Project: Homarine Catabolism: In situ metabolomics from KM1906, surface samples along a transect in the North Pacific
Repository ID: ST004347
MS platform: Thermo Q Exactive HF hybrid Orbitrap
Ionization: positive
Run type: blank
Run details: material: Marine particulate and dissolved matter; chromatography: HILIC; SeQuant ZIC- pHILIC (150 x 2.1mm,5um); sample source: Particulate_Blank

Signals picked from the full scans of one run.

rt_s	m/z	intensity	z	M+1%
1120	212.165	3.3e4	-	-
1120	87.056	2.9e4	-	-
1120	65.012	2.9e4	-	-
1121	227.512	5.0e4	-	-
1121	502.915	3.7e4	-	-
1121	227.024	3.6e4	-	-
1121	174.993	2.5e4	-	-
1122	216.096	7.2e4	-	-
1122	177.026	4.3e4	-	-
1122	107.086	2.7e4	-	-
1122	136.997	2.7e4	-	-
1123	208.967	4.8e4	-	-
1123	142.048	4.7e4	-	-
1123	647.885	4.1e4	-	-
1123	497.919	4.0e4	-	-
1123	99.971	3.0e4	-	-
1123	136.000	2.8e4	-	-
1123	73.066	2.7e4	-	-
1124	105.045	3.5e4	-	-
1124	103.956	3.1e4	-	-
1124	368.958	3.0e4	-	-
1124	523.896	2.9e4	-	-
1124	105.074	2.5e4	-	-
1125	197.995	4.6e4	-	-
1125	229.199	3.2e4	-	-
1125	112.076	2.8e4	-	-
1125	202.040	2.6e4	-	-
1125	113.071	2.5e4	-	-
1125	228.233	2.5e4	-	-
1125	128.019	2.5e4	-	-
1126	290.269	4.0e4	-	-
1126	191.957	3.2e4	-	-
1126	492.324	3.0e4	-	-
1126	229.950	2.8e4	-	-
1126	121.966	2.8e4	-	-
1127	77.039	5.1e4	-	-
1127	241.155	4.2e4	-	-
1127	297.049	3.3e4	-	-
1127	201.001	3.2e4	-	-
1127	102.029	3.2e4	-	-
1127	161.013	2.8e4	-	-
1127	123.502	2.4e4	-	-
1128	183.033	3.5e4	-	-
1128	648.886	2.9e4	-	-
1128	90.526	8.9e4	-	-
1128	115.558	3.8e4	-	-
1128	229.016	3.1e4	-	-
1128	141.091	2.9e4	-	-
1129	123.394	3.1e4	-	-
1130	424.264	4.8e4	-	-
1130	241.999	3.8e4	-	-
1130	649.883	3.5e4	-	-
1130	91.042	3.4e4	-	-
1130	260.009	3.4e4	-	-
1130	191.164	2.8e4	-	-
1130	314.148	2.8e4	-	-
1130	310.988	2.7e4	-	-
1131	60.058	9.9e4	-	-
1131	274.274	3.5e4	-	-
1131	247.961	3.5e4	-	-
1131	98.990	3.1e4	-	-
1132	253.965	5.7e4	-	-
1132	183.036	3.8e4	-	-
1132	115.956	3.0e4	-	-
1133	199.181	3.3e4	-	-
1133	105.034	3.2e4	-	-
1133	100.087	3.2e4	-	-
1133	456.959	3.0e4	-	-
1133	382.958	3.0e4	-	-
1133	360.181	2.9e4	-	-
1133	136.000	2.6e4	-	-
1134	212.938	4.7e4	-	-
1134	199.169	3.7e4	-	-
1134	123.113	3.2e4	-	-
1135	334.090	5.2e4	-	-
1135	71.030	3.8e4	-	-
1135	336.326	3.5e4	-	-
1135	164.137	3.1e4	-	-
1135	130.086	2.7e4	-	-
1135	223.021	2.7e4	-	-
1136	271.275	3.9e4	-	-
1136	89.060	3.7e4	-	-
1136	122.097	3.0e4	-	-
1137	116.071	4.5e4	-	-
1137	647.884	4.2e4	-	-
1137	105.045	3.6e4	-	-
1137	121.966	2.9e4	-	-
1138	497.919	3.6e4	-	-
1138	392.288	3.5e4	-	-
1138	144.139	3.3e4	-	-
1138	201.021	3.3e4	-	-
1138	229.950	2.8e4	-	-
1138	181.123	2.4e4	-	-
1138	227.508	4.3e4	-	-
1138	503.913	4.1e4	-	-
1138	83.039	3.5e4	-	-
1138	103.956	3.1e4	-	-
1138	116.953	3.0e4	-	-
1139	426.949	3.1e4	-	-
1139	97.001	2.8e4	-	-
